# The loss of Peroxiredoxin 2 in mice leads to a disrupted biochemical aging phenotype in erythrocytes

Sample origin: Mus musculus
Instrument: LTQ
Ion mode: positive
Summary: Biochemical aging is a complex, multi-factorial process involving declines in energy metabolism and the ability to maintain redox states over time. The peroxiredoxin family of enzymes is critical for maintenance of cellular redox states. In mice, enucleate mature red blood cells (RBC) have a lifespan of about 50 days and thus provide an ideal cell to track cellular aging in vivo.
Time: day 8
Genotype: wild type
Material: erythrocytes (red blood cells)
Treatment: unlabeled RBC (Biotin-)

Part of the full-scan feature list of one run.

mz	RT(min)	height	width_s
738.1	4.83	5.9e4	2
730.4	4.83	5.5e4	3
528.2	4.83	4.7e4	2
919.1	4.83	3.6e4	2
543.6	4.83	7.4e4	2
739.2	4.83	5.2e4	1
542.8	4.83	4.8e4	1
629.3	4.83	4.0e4	3
538.7	4.83	3.8e4	1
953.7	4.83	1.7e4	2
921.5	4.83	1.6e4	6
521.7	4.83	1.4e4	4
532.1	4.83	1.2e4	3
633.6	4.84	8.9e4	3
228.2	4.84	8.8e4	2
550.0	4.84	8.1e4	3
746.3	4.84	6.5e4	3
742.5	4.84	6.5e4	2
537.8	4.84	6.4e4	2
769.0	4.84	6.1e4	2
549.1	4.84	5.9e4	2
636.6	4.84	4.9e4	4
947.8	4.84	4.8e4	2
534.7	4.84	3.7e4	3
447.4	4.84	2.2e4	3
306.2	4.84	1.7e4	2
406.4	4.84	1.2e4	8
775.7	4.85	9.1e4	1
643.2	4.85	8.6e4	4
658.4	4.85	8.2e4	2
655.5	4.85	7.9e4	2
648.4	4.85	7.4e4	3
632.3	4.85	6.8e4	2
565.7	4.85	6.4e4	3
805.4	4.85	6.2e4	3
784.7	4.85	5.8e4	2
566.7	4.85	4.6e4	3
793.7	4.85	4.3e4	2
758.6	4.85	3.0e4	3
807.9	4.85	2.9e4	4
814.3	4.85	7.2e4	3
588.6	4.85	7.1e4	2
806.4	4.85	6.6e4	2
815.9	4.85	6.3e4	2
559.5	4.85	6.1e4	2
789.5	4.85	6.0e4	2
665.1	4.85	5.9e4	2
665.9	4.85	5.5e4	1
679.9	4.85	5.3e4	2
980.9	4.85	3.7e4	1
832.8	4.85	3.0e4	3
809.7	4.85	2.9e4	1
409.8	4.85	2.4e4	2
282.2	4.85	2.3e4	3
600.9	4.86	7.8e4	2
686.3	4.86	6.6e4	2
583.0	4.86	6.5e4	2
578.2	4.86	5.5e4	2
663.9	4.86	5.3e4	4
693.4	4.86	5.2e4	2
699.0	4.86	4.2e4	2
823.0	4.86	4.2e4	2
824.8	4.86	3.8e4	1
695.3	4.86	3.8e4	4
708.2	4.86	3.5e4	2
804.2	4.86	2.8e4	2
833.7	4.86	2.8e4	2
526.3	4.86	2.7e4	3
506.3	4.86	2.6e4	2
461.3	4.86	1.8e4	4
607.4	4.87	7.4e4	3
161.0	4.87	6.1e4	58
597.3	4.87	6.0e4	2
602.1	4.87	5.4e4	2
591.2	4.87	4.3e4	2
590.2	4.87	4.2e4	1
686.7	4.87	3.9e4	2
622.4	4.87	3.4e4	2
837.2	4.87	3.3e4	2
726.9	4.87	3.2e4	2
410.7	4.87	3.1e4	4
613.6	4.88	7.0e4	2
290.3	4.88	5.2e4	2
626.4	4.88	4.2e4	2
701.5	4.88	3.5e4	2
233.2	4.88	3.0e4	5
459.3	4.88	2.6e4	3
621.0	4.88	2.2e4	2
851.0	4.88	2.1e4	3
563.2	4.88	4.2e4	2
498.2	4.88	3.8e4	3
625.2	4.88	2.5e4	2
444.3	4.88	1.2e4	5
403.3	4.88	1.2e4	3
731.9	4.88	1.1e4	2
411.6	4.89	6.7e4	6
323.2	4.89	2.1e4	8
763.1	4.89	1.7e4	4
778.9	4.89	1.3e4	2
288.3	4.90	5.1e4	2
205.0	4.90	6.2e4	20
423.2	4.90	2.8e4	2
403.9	4.91	8.9e4	2
255.2	4.91	5.0e4	4
250.0	4.91	4.0e4	2
714.1	4.91	1.2e4	2
201.0	4.92	7.4e4	34
284.1	4.92	3.5e4	3
526.2	4.92	3.0e4	2
368.3	4.92	2.7e4	2
574.3	4.92	2.7e4	2
286.2	4.92	2.3e4	3
267.2	4.93	4.7e4	3
510.2	4.93	2.1e4	2
636.4	4.93	1.3e4	6
669.2	4.93	1.2e4	4
498.2	4.94	8.0e4	2
503.3	4.94	6.0e4	3
410.3	4.94	5.4e4	14
262.1	4.94	3.7e4	4
824.9	4.94	3.6e4	2
805.5	4.94	2.4e4	2
837.7	4.94	1.5e4	2
839.3	4.94	1.4e4	4
828.6	4.94	1.4e4	3
634.4	4.94	1.3e4	3
547.4	4.94	9.0e4	2
542.3	4.94	7.6e4	2
591.4	4.94	6.9e4	2
332.1	4.94	6.7e4	2
586.2	4.94	5.0e4	2
524.9	4.94	2.1e4	3
291.4	4.94	1.9e4	5
480.5	4.94	1.5e4	2
376.3	4.94	1.4e4	4
807.0	4.94	1.3e4	3
834.9	4.94	1.2e4	4
364.2	4.94	1.2e4	2
377.3	4.95	7.5e4	2
356.1	4.95	7.4e4	2
411.1	4.95	6.6e4	7
399.3	4.95	5.7e4	2
518.2	4.95	4.7e4	2
403.2	4.95	3.5e4	3
416.2	4.95	2.0e4	6
339.2	4.95	2.0e4	5
948.0	4.95	1.3e4	2
686.3	4.95	1.1e4	3
635.4	4.96	3.6e4	2
220.1	4.96	2.9e4	13
400.4	4.96	2.7e4	5
361.2	4.96	2.0e4	3
322.3	4.96	1.9e4	9
541.6	4.96	1.7e4	6
424.3	4.96	1.7e4	3
497.6	4.96	1.6e4	4
679.4	4.96	1.3e4	6
481.1	4.96	1.2e4	5
689.0	4.96	1.1e4	7
569.0	4.96	1.1e4	3
444.1	4.96	2.3e4	2
631.4	4.96	1.9e4	3
473.5	4.96	1.7e4	6
745.5	4.96	1.1e4	5
345.0	4.97	7.5e4	2
352.2	4.97	4.7e4	2
389.2	4.97	4.0e4	2
351.2	4.97	3.5e4	2
388.3	4.97	3.4e4	2
343.6	4.97	3.1e4	4
412.5	4.97	3.0e4	2
707.2	4.97	1.3e4	2
594.4	4.97	1.3e4	4
738.2	4.97	1.2e4	3
665.6	4.97	1.1e4	4
458.5	4.97	1.1e4	2
194.2	4.98	3.7e4	10
233.3	4.98	2.7e4	4
452.3	4.98	2.2e4	2
706.3	4.98	1.7e4	4
637.4	4.98	1.8e4	2
321.3	4.98	1.5e4	7
520.2	4.98	1.4e4	6
576.2	4.99	4.8e4	2
505.4	4.99	2.6e4	3
507.3	4.99	1.2e4	5
370.3	5.00	8.7e4	2
522.2	5.00	2.3e4	2
275.2	5.00	2.1e4	4
366.1	5.00	1.6e4	7
580.3	5.00	1.3e4	2
606.3	5.00	5.1e4	8
311.2	5.00	5.1e4	2
333.3	5.00	4.9e4	2
328.1	5.00	4.8e4	2
523.0	5.00	3.1e4	3
676.3	5.00	2.4e4	3
500.3	5.00	1.8e4	3
449.3	5.00	1.7e4	6
380.3	5.00	1.7e4	8
